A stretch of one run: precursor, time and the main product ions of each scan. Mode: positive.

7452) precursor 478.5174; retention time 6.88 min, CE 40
mz, height
449.281, 14
448.275, 8
435.262, 17
434.259, 100
420.255, 7
406.226, 5
405.220, 23
390.196, 15
329.201, 14
285.139, 16
213.918, 9

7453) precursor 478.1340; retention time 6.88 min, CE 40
mz, height
449.282, 14
448.274, 10
434.259, 100
420.255, 6
405.220, 24
390.196, 15
329.201, 15
285.138, 15

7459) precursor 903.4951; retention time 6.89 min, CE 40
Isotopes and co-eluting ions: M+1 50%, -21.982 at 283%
mz, height
903.494, 47
461.204, 8
300.970, 8
286.990, 100
286.954, 5
268.980, 5
215.126, 21
215.100, 10
142.948, 5
124.937, 6

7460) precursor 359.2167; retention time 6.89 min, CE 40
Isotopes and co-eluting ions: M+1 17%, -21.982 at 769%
mz, height
359.216, 100
332.131, 1
331.122, 1
304.113, 1
213.957, 3

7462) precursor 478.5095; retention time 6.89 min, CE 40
mz, height
449.283, 13
448.275, 9
435.262, 22
434.259, 100
420.255, 6
406.225, 6
405.220, 25
390.197, 15
329.201, 13
285.138, 18
217.037, 5

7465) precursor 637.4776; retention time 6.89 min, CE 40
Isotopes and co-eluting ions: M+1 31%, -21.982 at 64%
mz, height
637.483, 100
301.699, 3
300.964, 12
273.225, 2
214.114, 42
139.846, 3
138.928, 2
81.071, 3

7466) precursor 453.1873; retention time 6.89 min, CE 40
mz, height
439.186, 58
435.321, 47
300.987, 72
300.949, 100
223.131, 50
81.070, 65

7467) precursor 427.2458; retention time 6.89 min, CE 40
mz, height
427.251, 94
371.211, 20
360.221, 7
359.217, 100
353.200, 41
260.201, 4
259.122, 13
241.111, 39
223.101, 6
56.966, 7
55.055, 4

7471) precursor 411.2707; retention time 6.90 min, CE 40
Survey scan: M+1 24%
mz, height
411.271, 100
300.951, 1
281.173, 1

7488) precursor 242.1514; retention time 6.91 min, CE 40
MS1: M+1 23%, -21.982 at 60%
mz, height
242.152, 100
229.075, 6
206.151, 4
169.051, 4
161.133, 3
147.117, 4
145.101, 3
135.080, 4
131.085, 4
107.086, 5
95.086, 3
93.037, 6
75.026, 5
56.965, 3

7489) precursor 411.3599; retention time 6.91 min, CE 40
mz, height
411.271, 100
411.144, 1

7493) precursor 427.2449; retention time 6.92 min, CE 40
mz, height
371.211, 13
360.219, 10
359.217, 100
353.200, 25
259.121, 8
241.111, 23
223.101, 4
56.966, 7

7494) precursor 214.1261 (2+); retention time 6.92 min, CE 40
mz, height
261.101, 38
214.123, 87
205.118, 26
149.012, 100
141.000, 30
140.059, 70
131.054, 76
131.002, 90
83.086, 27
81.070, 38
67.055, 38
57.071, 24
56.966, 37
55.055, 25

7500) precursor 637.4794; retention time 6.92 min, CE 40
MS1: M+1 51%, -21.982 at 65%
mz, height
637.481, 100
357.244, 2
301.017, 2
300.952, 6
125.113, 2
81.070, 2

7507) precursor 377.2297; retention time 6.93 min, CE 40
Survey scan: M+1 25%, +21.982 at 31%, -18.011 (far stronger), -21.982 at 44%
mz, height
377.228, 100
359.268, 5
359.221, 2
345.240, 3
300.951, 3
255.174, 3
232.928, 3
177.055, 3
158.928, 2
105.070, 2
91.054, 3
70.066, 4
57.071, 3
56.966, 3

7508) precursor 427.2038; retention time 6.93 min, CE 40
mz, height
371.210, 11
360.220, 7
359.216, 100
353.199, 22
300.951, 7
259.123, 6
241.111, 19
56.965, 5

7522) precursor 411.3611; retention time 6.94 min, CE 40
mz, height
214.491, 100

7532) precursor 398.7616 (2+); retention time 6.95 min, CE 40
mz, height
479.331, 20
478.329, 100
339.221, 43
337.204, 63
321.210, 27
320.198, 16
319.194, 91
262.923, 16
217.265, 12
163.015, 21
125.000, 22
86.097, 59
64.978, 14
56.966, 18

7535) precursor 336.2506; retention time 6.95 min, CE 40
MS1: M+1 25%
mz, height
300.981, 34
208.131, 100
194.116, 33
95.086, 37
90.977, 36
67.055, 44

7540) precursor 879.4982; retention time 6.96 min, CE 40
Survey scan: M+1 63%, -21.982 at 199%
mz, height
879.497, 43
461.202, 4
305.001, 5
300.962, 5
286.990, 100
283.019, 9
268.980, 7
214.846, 8
214.819, 8
124.938, 7

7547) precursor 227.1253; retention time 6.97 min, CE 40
mz, height
227.122, 21
158.964, 18
90.977, 100

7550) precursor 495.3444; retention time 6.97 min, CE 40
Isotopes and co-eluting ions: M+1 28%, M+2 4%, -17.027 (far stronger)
mz, height
495.350, 100
477.282, 3
449.219, 2
375.182, 2
360.221, 1
359.216, 15
300.954, 2
297.167, 1
184.074, 1
104.108, 1
90.977, 1
64.978, 1
55.040, 2
55.036, 3

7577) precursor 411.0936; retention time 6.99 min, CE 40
mz, height
109.065, 100
97.065, 87

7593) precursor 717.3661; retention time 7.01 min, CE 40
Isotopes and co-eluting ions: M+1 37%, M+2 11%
mz, height
717.359, 100
555.313, 25
555.233, 2
537.296, 2
535.906, 2
359.884, 2
300.978, 5
300.940, 2
50.935, 2

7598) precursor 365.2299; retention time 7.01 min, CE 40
mz, height
351.184, 100
347.258, 30
333.216, 48
333.175, 81
300.966, 27
215.808, 26
215.783, 80
203.053, 60
185.044, 16
72.081, 20
56.965, 17

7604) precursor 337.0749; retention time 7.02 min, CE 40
mz, height
337.075, 100
300.983, 4
300.942, 4
95.086, 4
84.960, 3
81.070, 3
64.978, 3

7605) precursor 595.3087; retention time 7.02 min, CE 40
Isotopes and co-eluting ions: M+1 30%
mz, height
595.305, 100
577.295, 6
551.316, 7
497.232, 4
347.255, 5
300.951, 7
289.053, 36
245.063, 7
203.052, 5
157.064, 2
101.141, 2
92.094, 2
90.977, 2
64.978, 3

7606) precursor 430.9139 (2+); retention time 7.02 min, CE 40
mz, height
263.219, 20
262.216, 97
250.253, 15
226.952, 100
224.237, 74
222.185, 13
215.254, 18
187.148, 34
158.964, 42
110.097, 15
97.102, 12
90.977, 84
84.081, 15
69.071, 20

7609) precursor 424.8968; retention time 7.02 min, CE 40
mz, height
406.349, 4
357.201, 64
300.979, 4
288.922, 81
270.184, 11
268.169, 12
258.187, 7
242.155, 4
220.935, 51
95.086, 4
90.977, 100
69.071, 5

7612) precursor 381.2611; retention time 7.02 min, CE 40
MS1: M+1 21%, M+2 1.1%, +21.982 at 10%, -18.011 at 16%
mz, height
381.261, 100
367.180, 1
363.300, 1
363.250, 1
349.168, 2
300.956, 1
250.186, 1
249.183, 6
214.859, 2
155.068, 3

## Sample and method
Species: Triticum aestivum
Acquired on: Thermo Q Exactive HF-X Orbitrap
Material: grain
Strain: Zhoumai 22
Extract: 80% methanol
Method: positive polarity, C18
Sample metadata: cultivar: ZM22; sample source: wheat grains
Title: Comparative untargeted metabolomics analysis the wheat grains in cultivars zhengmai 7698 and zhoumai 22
